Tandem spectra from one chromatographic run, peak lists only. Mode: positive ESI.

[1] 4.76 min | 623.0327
strong (>30%): 131.078 249.103 325.180 383.841 478.002 535.622 540.009 557.309 558.015 623.032

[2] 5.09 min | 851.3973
strong (>30%): 437.193
medium (5-30%): 171.111 206.087 228.131 286.139 302.149 409.225 656.034 803.537 838.095

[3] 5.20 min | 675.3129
strong (>30%): 437.190 438.193
medium (5-30%): 184.080 207.041 261.108 397.693 405.978 406.066 433.217 437.257

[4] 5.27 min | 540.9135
strong (>30%): 352.946 353.947 354.946 379.029 381.026 540.911
medium (5-30%): 120.079 202.948 210.063 380.030

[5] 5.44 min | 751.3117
strong (>30%): 184.073 437.193
medium (5-30%): 120.078 144.929 188.099 286.169 378.860 410.183 433.238 438.197

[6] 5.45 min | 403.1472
strong (>30%): 403.147
medium (5-30%): 92.061 113.097 171.067 265.271 283.124 295.116 340.218 367.171 373.136

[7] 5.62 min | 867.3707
strong (>30%): 453.167 454.165
medium (5-30%): 223.156 229.135 245.081 261.088 429.201 438.888 455.157 507.149

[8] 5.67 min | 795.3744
strong (>30%): 437.190 438.197
medium (5-30%): 184.067 189.087 383.238 392.226 429.246 433.193 439.201 567.857

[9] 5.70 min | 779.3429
strong (>30%): 437.192 439.197
medium (5-30%): 136.075 217.068 339.108 366.154 418.340 420.188 438.195 453.175

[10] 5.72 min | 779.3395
strong (>30%): 437.192 438.194
medium (5-30%): 104.108 175.121 363.177 365.134 395.279 444.797 547.097 654.884

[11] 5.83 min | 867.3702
strong (>30%): 453.165
medium (5-30%): 197.123 249.175 437.191 438.195 454.166 455.173 456.179 682.193 828.049

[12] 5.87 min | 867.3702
strong (>30%): 453.167 454.169
medium (5-30%): 253.006 324.311 437.194 455.177 456.167 581.061 598.299 639.189

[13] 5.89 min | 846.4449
strong (>30%): 119.086 415.211 416.210 437.194
medium (5-30%): 120.086 135.078 184.071 185.074 438.201 465.347

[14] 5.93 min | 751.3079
strong (>30%): 437.192 438.197
medium (5-30%): 104.110 184.071 337.104 339.112 365.131 439.199 442.360 483.918

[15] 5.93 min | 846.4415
strong (>30%): 184.071 415.214 437.195
medium (5-30%): 119.082 135.078 272.108 281.149 326.675 439.138 658.930

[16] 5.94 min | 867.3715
strong (>30%): 453.165
medium (5-30%): 123.059 178.035 313.267 437.186 438.203 453.228 454.168 455.170 455.254

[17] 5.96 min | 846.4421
strong (>30%): 184.072 415.206 437.190
medium (5-30%): 119.084 135.080 185.083 295.119 337.119 416.218 432.236

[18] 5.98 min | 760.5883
strong (>30%): 184.071
medium (5-30%): 124.999 184.101 185.073 186.072 341.275 343.186 394.003 437.188 496.328

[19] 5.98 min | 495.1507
strong (>30%): 184.070 437.190 495.150
medium (5-30%): 150.104 198.202 240.133 333.991 413.224 435.264 438.200

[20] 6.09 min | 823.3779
strong (>30%): 437.190 438.195
medium (5-30%): 119.082 289.133 409.169 410.199 439.196 453.163 502.290 640.491

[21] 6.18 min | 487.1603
strong (>30%): 487.159
medium (5-30%): 116.072 119.087 143.007 184.066 197.151 240.099 277.070 337.212 418.346

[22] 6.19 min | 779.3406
strong (>30%): 437.191
medium (5-30%): 104.106 313.313 365.135 366.133 367.235 438.194 439.199 494.762 526.295

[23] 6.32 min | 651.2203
strong (>30%): 337.103
medium (5-30%): 338.108 437.190
weak (<5%): 130.095 135.078 153.954 305.236 337.236 339.113 483.166

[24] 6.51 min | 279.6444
strong (>30%): 95.084 111.116 124.998 133.103 147.112 149.022 184.070 252.270 264.267 265.245

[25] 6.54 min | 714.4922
strong (>30%): 282.276
medium (5-30%): 104.106 283.280 300.288 301.286 343.228 365.127 437.190 519.322 534.293

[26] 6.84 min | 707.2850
strong (>30%): 184.071 365.133
medium (5-30%): 147.113 177.110 185.077 201.100 366.135 367.127 407.180 580.787

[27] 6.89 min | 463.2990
strong (>30%): 463.301
medium (5-30%): 104.106 112.112 144.036 194.932 225.165 271.181 295.195 317.995 352.389

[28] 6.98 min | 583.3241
strong (>30%): 155.008 242.282 243.283
medium (5-30%): 193.105 263.234 286.308 287.313 341.302 365.137 463.201

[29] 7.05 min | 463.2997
strong (>30%): 463.303
medium (5-30%): 127.079 130.142 156.073 161.107 207.036 224.113 255.211 333.145 436.202

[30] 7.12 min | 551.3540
strong (>30%): 184.070 511.101 551.355
medium (5-30%): 253.103 279.227 367.322 509.087 512.106 513.105 529.112

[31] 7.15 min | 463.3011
strong (>30%): 463.300
medium (5-30%): 136.928 245.118 254.285 261.149 264.260 294.314 301.133 322.306 337.157

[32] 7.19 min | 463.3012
strong (>30%): 463.303
medium (5-30%): 129.140 184.074 186.083 210.096 264.270 292.167 294.317 337.158 424.236

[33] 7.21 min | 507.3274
strong (>30%): 507.328
medium (5-30%): 120.964 341.301 461.264 462.264
weak (<5%): 120.081 164.076 194.998 249.210 444.255

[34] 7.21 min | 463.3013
strong (>30%): 463.300
medium (5-30%): 184.070 294.311 337.159 377.190
weak (<5%): 142.055 156.073 215.082 341.312 447.842

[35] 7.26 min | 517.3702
strong (>30%): 517.370
medium (5-30%): 184.072 434.227 463.045 479.079
weak (<5%): 111.122 218.124 333.327 401.122 479.303

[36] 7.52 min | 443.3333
strong (>30%): 443.333
medium (5-30%): 132.098 133.100 171.010 180.962 207.116 309.208 311.295 331.129 339.213

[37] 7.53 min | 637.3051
strong (>30%): 184.073 393.082 525.178 581.241 582.244
medium (5-30%): 311.255 349.176 394.089 497.390 637.305

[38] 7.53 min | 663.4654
strong (>30%): 663.465
medium (5-30%): 184.073 264.268 286.318 321.237 349.174 379.329 472.774 660.287 661.308

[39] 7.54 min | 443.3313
strong (>30%): 119.083 443.331
medium (5-30%): 131.060 147.120 184.074 196.000 265.270 321.220 350.098 370.254

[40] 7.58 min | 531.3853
strong (>30%): 531.386
medium (5-30%): 119.087 120.083 231.119 259.281 369.340 473.305 474.301 529.369
weak (<5%): 172.179

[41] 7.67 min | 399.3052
strong (>30%): 399.307
medium (5-30%): 124.999 163.015 184.072 185.080 295.195 319.192 321.202 337.206 339.216

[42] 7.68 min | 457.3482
strong (>30%): 457.347
medium (5-30%): 98.976 143.012 178.021 264.262 341.300 343.209 378.314 379.306 438.332

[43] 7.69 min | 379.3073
strong (>30%): 379.309
medium (5-30%): 123.000 123.079 184.071 195.091 210.099 249.094 264.264 265.070 279.201

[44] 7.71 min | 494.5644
strong (>30%): 494.566
medium (5-30%): 134.089 161.097 184.070 185.071 203.164 254.278 309.267 353.184 479.340

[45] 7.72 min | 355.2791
strong (>30%): 102.053 355.280
medium (5-30%): 113.067 116.069 121.100 123.119 184.069 219.032 310.308 336.375

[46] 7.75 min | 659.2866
strong (>30%): 264.264 659.283
medium (5-30%): 126.056 265.271 296.816 377.265 433.174 502.505 520.510 521.509

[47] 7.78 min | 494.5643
strong (>30%): 494.564
medium (5-30%): 133.088 140.065 140.143 207.090 319.190 329.198 341.297 371.264 479.349

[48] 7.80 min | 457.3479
strong (>30%): 174.145 382.352 457.348
medium (5-30%): 155.008 156.135 189.030 325.308 326.908 392.337 438.332

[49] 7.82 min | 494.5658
strong (>30%): 494.564
medium (5-30%): 95.089 125.001 133.086 241.166 265.278 270.313 351.222 371.322 378.288

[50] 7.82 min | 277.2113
strong (>30%): 149.023
medium (5-30%): 120.078 121.098 122.069 123.078 128.979 139.074 150.026 159.110 179.963

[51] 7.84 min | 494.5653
strong (>30%): 494.564
medium (5-30%): 111.083 184.073 210.131 271.144 280.970 283.169 384.703 476.907 492.271

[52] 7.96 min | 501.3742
strong (>30%): 501.376
medium (5-30%): 184.074 215.189 257.229 285.222 370.258 461.308 469.340 494.510 499.149

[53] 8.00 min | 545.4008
strong (>30%): 119.085 545.401
medium (5-30%): 119.113 133.061 133.087 180.994 184.072 252.153 258.269 264.265

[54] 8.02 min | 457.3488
strong (>30%): 174.146 457.349
medium (5-30%): 184.071 325.306 438.334
weak (<5%): 147.063 156.140 183.097 382.345 410.341

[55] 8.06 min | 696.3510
strong (>30%): 184.071 637.304 659.287
medium (5-30%): 165.111 339.224 581.244 582.234 638.308 693.317 694.471

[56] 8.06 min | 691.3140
strong (>30%): 184.071
medium (5-30%): 129.142 175.108 195.116 276.107 347.224 363.196 363.283 691.313
weak (<5%): 145.097

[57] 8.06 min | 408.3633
strong (>30%): 184.070 185.072 264.266
medium (5-30%): 93.073 95.087 124.997 239.228 247.240 295.192 363.374

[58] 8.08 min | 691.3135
strong (>30%): 184.071 691.310
medium (5-30%): 184.105 185.079 325.216 348.266 361.272 381.244 391.324 421.301

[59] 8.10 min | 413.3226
strong (>30%): 413.321
medium (5-30%): 119.085 149.133 166.070 184.068 262.246 264.260 298.273 356.264 411.315

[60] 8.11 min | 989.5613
strong (>30%): 353.265 659.286 660.290
medium (5-30%): 349.262 350.384 351.244 352.254 354.263 366.134 661.289

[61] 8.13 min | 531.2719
strong (>30%): 119.084
medium (5-30%): 91.054 105.071 120.086 133.063 157.098 162.131 176.048 365.309 476.229

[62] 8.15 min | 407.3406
strong (>30%): 184.071 264.266 407.338
medium (5-30%): 140.143 248.162 250.178 265.266 281.050 405.177 405.296

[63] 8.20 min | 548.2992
strong (>30%): 119.085 133.064
medium (5-30%): 112.046 120.089 121.091 184.071 263.124 289.113 337.192 409.361

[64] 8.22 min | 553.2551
strong (>30%): 553.257
medium (5-30%): 207.041 258.272 270.274 286.305 336.366 369.332 372.767 438.322 502.330

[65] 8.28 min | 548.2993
strong (>30%): 119.085
medium (5-30%): 133.064 135.079 263.123
weak (<5%): 111.041 117.068 120.091 129.054 134.069 145.099

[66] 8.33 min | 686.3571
strong (>30%): 184.070 369.180 613.266 614.266 669.330 670.332
medium (5-30%): 130.070 283.113 395.851 671.330

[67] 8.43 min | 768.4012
strong (>30%): 132.100 184.072 627.531
medium (5-30%): 164.007 186.075 366.138 625.511 629.563 659.287 709.528

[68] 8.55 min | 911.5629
strong (>30%): 553.252
medium (5-30%): 111.043 184.070 283.017 381.296 411.186 440.368 553.430 554.255 783.544

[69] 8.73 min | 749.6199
strong (>30%): 184.071
medium (5-30%): 185.075 605.548 606.546 709.379
weak (<5%): 104.106 124.998 168.059 711.381 711.390

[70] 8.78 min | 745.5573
strong (>30%): 184.071
medium (5-30%): 603.533 604.534 605.549 606.551
weak (<5%): 125.000 185.073 382.300 385.232 683.463

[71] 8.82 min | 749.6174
strong (>30%): 184.072
medium (5-30%): 185.075 605.551 606.553 709.380 710.385
weak (<5%): 607.561 711.380 746.609 749.606

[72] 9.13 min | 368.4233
strong (>30%): 368.422
medium (5-30%): 99.942 114.088 130.122 149.131 184.075 193.191 284.303 324.325 352.352

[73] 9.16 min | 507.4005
strong (>30%): 254.279 282.310 286.311 445.330 445.365 447.378 448.382 463.348 492.551 507.399

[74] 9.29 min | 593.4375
strong (>30%): 533.411 593.437
medium (5-30%): 107.068 258.269 336.361 417.246 444.843 531.402 591.387 591.420

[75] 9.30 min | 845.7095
strong (>30%): 184.071
medium (5-30%): 185.074 451.375 509.554 510.561 782.564 845.707
weak (<5%): 204.077 225.076 414.272

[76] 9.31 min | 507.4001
strong (>30%): 254.282 282.310 447.376 492.551 507.401
medium (5-30%): 242.279 256.260 284.293 505.353 505.391

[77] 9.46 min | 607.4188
strong (>30%): 425.393 547.393 605.405 607.414
medium (5-30%): 157.120 265.259 284.293 286.308 426.410 549.398

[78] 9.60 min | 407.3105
strong (>30%): 184.072 264.267
medium (5-30%): 98.982 186.222 242.280 265.269 314.960 336.225 362.287 390.377

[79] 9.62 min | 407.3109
strong (>30%): 184.071 264.266
medium (5-30%): 124.999 125.092 149.024 165.131 186.081 205.203 270.313 287.232

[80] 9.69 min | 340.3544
strong (>30%): 340.352
medium (5-30%): 109.103 121.100 123.119 124.994 184.073 242.247 298.306 307.113 338.342

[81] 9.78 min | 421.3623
strong (>30%): 251.078
medium (5-30%): 149.024 150.021 184.071 252.081 253.085 305.160 309.152 310.159 374.327

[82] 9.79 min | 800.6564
strong (>30%): 184.072
medium (5-30%): 219.170 247.239 264.266 265.268 602.582 620.595 621.594 739.457 782.660

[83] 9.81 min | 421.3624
strong (>30%): 251.079
medium (5-30%): 252.084 308.150 309.157 312.323 350.193 352.198 362.325 419.400 419.430

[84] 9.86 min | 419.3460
strong (>30%): 251.079 309.155
medium (5-30%): 123.039 149.023 223.080 252.081 308.148 321.162 350.193 419.340

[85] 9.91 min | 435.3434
strong (>30%): 95.087 107.049 109.066 111.116 123.121 214.179 242.277 286.307 375.304 433.330

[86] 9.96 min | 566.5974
strong (>30%): 221.079 254.275 313.270 405.324 425.391 433.322 550.607 563.467 564.463 564.621

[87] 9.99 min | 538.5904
strong (>30%): 475.408 476.414 536.433 536.577 538.591
medium (5-30%): 254.281 270.313 282.314 535.392 535.434

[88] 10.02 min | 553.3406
strong (>30%): 497.277 498.278
medium (5-30%): 268.300 282.313 441.213 490.391 492.552 493.548 510.556 550.625

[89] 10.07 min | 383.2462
strong (>30%): 315.206 317.208 344.221
medium (5-30%): 158.151 203.082 245.129 259.145 316.213 342.221 343.221

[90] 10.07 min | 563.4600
strong (>30%): 282.310 443.384 501.388 501.419 503.435 504.445 506.558 563.462
medium (5-30%): 560.759 561.435

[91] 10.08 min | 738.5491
strong (>30%): 164.006 184.072 738.548
medium (5-30%): 124.998 185.074 597.484 599.499 601.517 695.457 697.473

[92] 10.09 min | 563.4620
strong (>30%): 501.393 501.423 502.431 503.402 503.435 561.421 563.460
medium (5-30%): 284.286 502.394 504.462

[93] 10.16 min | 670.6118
strong (>30%): 670.614
medium (5-30%): 130.102 217.101 286.312 319.131 327.125 340.298 413.375 438.502 668.620

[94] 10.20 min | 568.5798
strong (>30%): 530.530 568.582
medium (5-30%): 167.107 282.277 300.293 312.319 508.547 509.544 510.562 566.630

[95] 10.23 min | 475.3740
strong (>30%): 117.076 141.053 179.140 271.121 283.308 329.216 348.292 435.357 473.345 473.393

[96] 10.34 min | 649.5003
strong (>30%): 264.267 649.501
medium (5-30%): 282.276 587.444 589.484 590.478 646.625 647.485 647.556 647.628

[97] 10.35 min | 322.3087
strong (>30%): 322.308
medium (5-30%): 102.905 107.058 132.087 158.051 170.081 189.123 233.204 303.204 307.139

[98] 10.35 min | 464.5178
strong (>30%): 464.516
medium (5-30%): 99.075 199.146 215.257 226.136 242.247 242.282 271.323 403.349 462.257

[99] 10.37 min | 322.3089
strong (>30%): 322.309
medium (5-30%): 110.096 111.068 148.125 173.083 241.111 278.166 309.047 320.176 320.300

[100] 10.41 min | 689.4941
strong (>30%): 629.474 689.494
medium (5-30%): 149.084 151.145 357.063 429.080 630.476 631.484 686.672 687.667

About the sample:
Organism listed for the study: Homo sapiens
Acquired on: maXis
Study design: Sputum from cystic fibrosis patients was cultured at different pH values (5 to 8.5) to see how pH changes the sputum metabolome. Each patient sample is compared across the pH series, with uncultured sputum and a control series (Con) also included.
Run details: dose: pH 8.5
Project: WinCF pH Experiment Dec 2015
Keywords: Cystic Fibrosis
